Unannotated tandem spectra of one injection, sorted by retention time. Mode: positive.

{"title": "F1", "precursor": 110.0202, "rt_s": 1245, "peaks": [[77.999, 282], [87.005, 999], [90.948, 41], [96.010, 69]]}

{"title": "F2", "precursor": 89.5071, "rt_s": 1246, "peaks": [[55.935, 90], [65.993, 40], [71.930, 42], [72.938, 491], [74.998, 126], [77.999, 364], [87.005, 999]]}

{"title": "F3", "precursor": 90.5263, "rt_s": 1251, "peaks": [[57.936, 269], [65.039, 51], [74.938, 67], [79.000, 77], [84.946, 75], [88.005, 999]]}

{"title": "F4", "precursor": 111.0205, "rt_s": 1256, "peaks": [[69.071, 65], [78.999, 69], [87.005, 64], [88.005, 999], [97.010, 370]]}

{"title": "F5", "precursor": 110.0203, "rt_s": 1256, "peaks": [[77.999, 313], [87.005, 999], [96.010, 78]]}

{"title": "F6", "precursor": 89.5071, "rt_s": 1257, "peaks": [[55.935, 115], [72.938, 455], [74.998, 124], [77.999, 297], [87.005, 999]]}

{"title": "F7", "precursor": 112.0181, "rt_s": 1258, "peaks": [[70.066, 57], [70.942, 143], [79.997, 82], [88.005, 62], [88.953, 44], [89.002, 999], [98.008, 400]]}

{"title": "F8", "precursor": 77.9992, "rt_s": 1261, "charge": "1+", "peaks": [[53.234, 45], [63.593, 44], [72.938, 999], [75.497, 107], [77.999, 47]]}

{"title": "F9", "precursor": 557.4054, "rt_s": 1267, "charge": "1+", "peaks": [[119.059, 28], [184.073, 55], [191.098, 33], [202.098, 38], [260.103, 60], [330.380, 36], [482.374, 310], [514.398, 102], [525.381, 683], [530.857, 37], [557.407, 999]]}

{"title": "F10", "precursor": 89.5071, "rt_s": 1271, "peaks": [[55.935, 98], [65.993, 42], [72.938, 471], [74.998, 85], [77.999, 316], [87.005, 999]]}

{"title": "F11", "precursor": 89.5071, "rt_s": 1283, "peaks": [[55.935, 104], [71.930, 46], [72.938, 452], [74.998, 81], [77.999, 349], [87.005, 999]]}

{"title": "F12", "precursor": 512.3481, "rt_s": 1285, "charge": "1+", "peaks": [[173.070, 46], [229.097, 58], [241.097, 59], [243.076, 294], [379.310, 117], [435.301, 57], [439.330, 52], [449.316, 999], [467.327, 622]]}

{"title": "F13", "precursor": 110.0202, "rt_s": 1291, "peaks": [[77.999, 294], [87.005, 999], [96.010, 74]]}

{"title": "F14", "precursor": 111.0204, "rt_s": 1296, "peaks": [[78.999, 83], [87.005, 82], [88.005, 999], [97.010, 377]]}

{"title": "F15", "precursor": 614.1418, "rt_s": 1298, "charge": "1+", "peaks": [[73.047, 823], [91.058, 999], [149.045, 316], [167.056, 382], [223.064, 606], [225.043, 368], [239.095, 47], [281.051, 123], [285.010, 108], [299.061, 518], [341.022, 69], [344.977, 552], [355.068, 69], [359.029, 773], [400.985, 223], [415.037, 229], [418.994, 378], [475.002, 122]]}

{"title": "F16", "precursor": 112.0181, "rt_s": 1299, "peaks": [[70.066, 53], [70.943, 120], [79.997, 65], [88.005, 49], [88.953, 50], [89.002, 999], [98.008, 353]]}

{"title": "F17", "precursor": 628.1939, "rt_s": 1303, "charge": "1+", "peaks": [[73.047, 585], [91.058, 713], [149.045, 60], [167.056, 84], [223.064, 579], [225.043, 179], [268.978, 64], [281.049, 106], [285.009, 814], [299.062, 466], [339.036, 41], [341.017, 67], [355.070, 999], [359.028, 290]]}

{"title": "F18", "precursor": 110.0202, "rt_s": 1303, "peaks": [[77.999, 307], [87.005, 999], [90.948, 40], [96.010, 81]]}

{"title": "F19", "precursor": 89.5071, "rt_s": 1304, "peaks": [[55.935, 80], [71.930, 50], [72.938, 445], [74.998, 103], [77.999, 265], [87.005, 999]]}

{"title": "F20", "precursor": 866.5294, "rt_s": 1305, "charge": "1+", "peaks": [[86.097, 359], [146.982, 222], [184.073, 529], [683.465, 999]]}

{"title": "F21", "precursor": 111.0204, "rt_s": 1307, "peaks": [[78.999, 84], [87.005, 69], [88.005, 999], [97.010, 349]]}

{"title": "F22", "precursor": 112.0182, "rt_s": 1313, "peaks": [[70.066, 43], [70.943, 78], [79.997, 76], [88.005, 59], [89.002, 999], [98.008, 369]]}

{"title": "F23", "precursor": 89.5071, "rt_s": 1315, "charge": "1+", "peaks": [[55.935, 96], [71.930, 44], [72.938, 432], [74.998, 66], [77.999, 295], [87.005, 999]]}

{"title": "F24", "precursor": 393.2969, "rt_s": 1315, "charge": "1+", "peaks": [[281.171, 156], [295.318, 770], [336.752, 90], [376.259, 261], [393.296, 999]]}

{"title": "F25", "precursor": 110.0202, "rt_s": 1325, "peaks": [[77.999, 316], [87.005, 999], [90.948, 43], [96.010, 81]]}

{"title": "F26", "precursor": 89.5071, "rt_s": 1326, "peaks": [[55.935, 102], [71.930, 43], [72.938, 470], [74.998, 67], [77.999, 300], [87.005, 999]]}

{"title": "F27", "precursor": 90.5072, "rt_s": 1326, "peaks": [[57.936, 335], [72.937, 50], [74.938, 53], [78.999, 60], [84.946, 90], [88.005, 999]]}

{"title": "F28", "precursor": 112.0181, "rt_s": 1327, "peaks": [[70.066, 43], [70.942, 69], [79.997, 71], [88.005, 70], [89.002, 999], [98.008, 339]]}

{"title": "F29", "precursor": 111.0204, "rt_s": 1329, "peaks": [[69.071, 49], [78.999, 41], [87.005, 75], [88.005, 999], [97.010, 482], [106.015, 41]]}

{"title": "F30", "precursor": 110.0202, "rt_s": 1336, "peaks": [[77.999, 287], [87.005, 999], [90.948, 41], [96.010, 74]]}

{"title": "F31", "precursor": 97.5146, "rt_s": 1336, "peaks": [[55.055, 235], [55.935, 94], [56.943, 999], [57.936, 96], [61.966, 45], [72.938, 479], [79.055, 49], [90.948, 149], [93.951, 42]]}

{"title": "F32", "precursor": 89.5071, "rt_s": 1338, "peaks": [[55.935, 100], [72.938, 437], [74.998, 49], [77.999, 220], [87.005, 999]]}

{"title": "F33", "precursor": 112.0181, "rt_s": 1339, "peaks": [[70.066, 41], [70.943, 86], [79.997, 70], [88.005, 70], [89.002, 999], [98.008, 330]]}

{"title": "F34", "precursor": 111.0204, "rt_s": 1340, "peaks": [[78.999, 76], [87.005, 57], [88.005, 999], [97.010, 321]]}

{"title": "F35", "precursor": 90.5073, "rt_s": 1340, "peaks": [[57.936, 261], [74.938, 55], [78.999, 64], [84.946, 66], [88.005, 999]]}

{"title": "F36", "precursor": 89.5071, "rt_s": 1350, "peaks": [[55.935, 110], [72.938, 406], [77.999, 282], [87.005, 999]]}

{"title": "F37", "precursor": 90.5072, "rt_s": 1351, "peaks": [[57.936, 284], [74.938, 45], [79.000, 78], [84.946, 65], [88.005, 999]]}

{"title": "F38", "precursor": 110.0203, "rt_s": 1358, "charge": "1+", "peaks": [[77.999, 178], [87.005, 999], [90.948, 43], [96.010, 107]]}

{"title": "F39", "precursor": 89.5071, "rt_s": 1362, "peaks": [[55.935, 118], [71.930, 48], [72.938, 411], [77.999, 281], [87.005, 999]]}

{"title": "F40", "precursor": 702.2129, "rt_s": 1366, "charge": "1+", "peaks": [[73.047, 565], [91.058, 573], [149.045, 190], [167.055, 167], [223.064, 503], [225.043, 217], [268.977, 55], [281.051, 165], [285.010, 759], [299.062, 633], [341.018, 165], [355.070, 999], [359.028, 812], [429.087, 42]]}

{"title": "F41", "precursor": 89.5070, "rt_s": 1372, "peaks": [[55.935, 94], [71.930, 55], [72.938, 425], [74.998, 53], [77.999, 153], [87.005, 999]]}

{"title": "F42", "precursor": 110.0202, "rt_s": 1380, "peaks": [[77.999, 289], [87.005, 999], [96.010, 94]]}

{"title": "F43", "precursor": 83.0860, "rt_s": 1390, "peaks": [[53.039, 64], [55.055, 999], [83.086, 124]]}

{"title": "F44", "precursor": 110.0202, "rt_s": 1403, "peaks": [[77.999, 286], [87.005, 999], [96.010, 96]]}

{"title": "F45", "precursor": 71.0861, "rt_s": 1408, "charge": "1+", "peaks": [[55.173, 42], [56.050, 999]]}

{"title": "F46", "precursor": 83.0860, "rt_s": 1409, "peaks": [[55.055, 999], [83.086, 146]]}

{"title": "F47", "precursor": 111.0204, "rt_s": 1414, "peaks": [[55.055, 179], [69.070, 497], [88.005, 999], [97.010, 330]]}

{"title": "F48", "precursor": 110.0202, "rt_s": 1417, "peaks": [[77.999, 303], [87.005, 999], [96.010, 112]]}

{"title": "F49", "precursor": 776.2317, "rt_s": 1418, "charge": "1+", "peaks": [[73.047, 694], [91.058, 786], [149.045, 211], [167.055, 259], [184.073, 157], [185.076, 41], [223.064, 423], [225.043, 210], [239.095, 48], [268.978, 48], [281.050, 176], [285.010, 847], [299.062, 750], [341.017, 141], [344.976, 69], [355.070, 999], [359.028, 725], [429.087, 40]]}

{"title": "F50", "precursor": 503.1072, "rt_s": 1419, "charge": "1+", "peaks": [[73.047, 220], [91.058, 240], [149.045, 354], [167.055, 386], [239.095, 109], [281.051, 200], [283.032, 43], [299.062, 999], [326.966, 55], [344.976, 294], [359.029, 56]]}

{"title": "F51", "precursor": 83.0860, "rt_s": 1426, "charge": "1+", "peaks": [[53.003, 49], [55.055, 999], [83.086, 112]]}

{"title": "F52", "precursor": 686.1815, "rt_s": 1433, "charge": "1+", "peaks": [[73.047, 406], [91.058, 420], [149.046, 52], [167.056, 43], [223.064, 750], [225.043, 404], [227.021, 76], [268.980, 46], [281.051, 303], [285.010, 567], [299.062, 999], [341.019, 83], [355.070, 859], [359.028, 268], [429.087, 78]]}

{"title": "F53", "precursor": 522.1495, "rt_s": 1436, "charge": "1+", "peaks": [[73.047, 149], [91.058, 138], [149.045, 272], [167.056, 285], [239.094, 75], [281.051, 235], [299.062, 999], [344.976, 225], [359.029, 98], [415.037, 86]]}

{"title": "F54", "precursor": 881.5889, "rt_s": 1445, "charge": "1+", "peaks": [[180.014, 52], [257.078, 146], [272.102, 85], [320.812, 50], [339.159, 59], [357.164, 59], [383.182, 89], [397.269, 53], [409.149, 81], [409.198, 950], [425.230, 94], [451.245, 62], [461.235, 51], [477.198, 84], [477.261, 999], [545.324, 627], [559.330, 60], [627.381, 81], [713.439, 87], [722.425, 55], [849.558, 59], [881.590, 73]]}

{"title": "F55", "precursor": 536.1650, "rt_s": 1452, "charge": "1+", "peaks": [[73.047, 197], [91.058, 169], [149.045, 360], [167.055, 321], [221.084, 54], [223.064, 71], [225.043, 57], [239.095, 86], [281.051, 273], [299.061, 999], [344.976, 264], [359.028, 116], [415.036, 113]]}

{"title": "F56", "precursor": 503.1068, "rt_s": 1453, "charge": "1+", "peaks": [[73.047, 351], [91.058, 313], [149.045, 533], [167.055, 540], [221.084, 82], [239.095, 122], [281.051, 260], [283.031, 53], [299.062, 999], [344.977, 325], [359.028, 113], [415.037, 67]]}

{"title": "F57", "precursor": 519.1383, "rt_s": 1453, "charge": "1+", "peaks": [[73.047, 261], [91.058, 226], [149.045, 395], [167.055, 347], [221.084, 56], [223.064, 43], [225.043, 76], [239.095, 64], [281.051, 251], [299.062, 999], [344.976, 300], [359.028, 81]]}

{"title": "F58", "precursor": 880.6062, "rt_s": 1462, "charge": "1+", "peaks": [[220.058, 82], [244.096, 103], [274.069, 160], [289.093, 132], [303.108, 76], [341.158, 70], [370.162, 81], [388.172, 210], [438.226, 173], [456.232, 155], [506.287, 102], [508.268, 265], [524.296, 81], [550.312, 64], [576.242, 60], [576.329, 999], [618.379, 50], [644.393, 551], [658.405, 56], [848.570, 72], [862.586, 107], [880.595, 82]]}

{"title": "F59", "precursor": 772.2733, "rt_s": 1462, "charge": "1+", "peaks": [[73.047, 168], [91.058, 227], [149.045, 376], [167.056, 471], [184.073, 172], [221.085, 697], [225.043, 862], [227.023, 56], [239.095, 999], [281.052, 134], [285.011, 42], [295.104, 132], [299.062, 628], [355.068, 44], [369.119, 56], [688.722, 43]]}

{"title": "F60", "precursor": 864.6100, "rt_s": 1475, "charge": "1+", "peaks": [[86.097, 31], [97.925, 34], [100.003, 33], [188.820, 35], [244.094, 104], [257.080, 50], [288.085, 63], [303.107, 75], [312.158, 40], [341.136, 136], [342.139, 53], [409.196, 42], [460.023, 34], [559.303, 51], [560.303, 95], [756.572, 54], [832.573, 127], [846.582, 60], [864.609, 999]]}

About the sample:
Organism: Caenorhabditis elegans
Instrument: Q Exactive HF
Study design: Comparative metabolomics of C. elegans mutants lacking lysosome-related organelles (glo-1) or carboxylesterases (cest genes) against wild type, to find which modular ascarosides and glucosides depend on them. Worm body (endo) and spent medium (exo) extracts were analysed.
Method: MS2 acquisition: top5
Material: worm body (endo-metabolome)
Genotype: wild type (N2)
Study: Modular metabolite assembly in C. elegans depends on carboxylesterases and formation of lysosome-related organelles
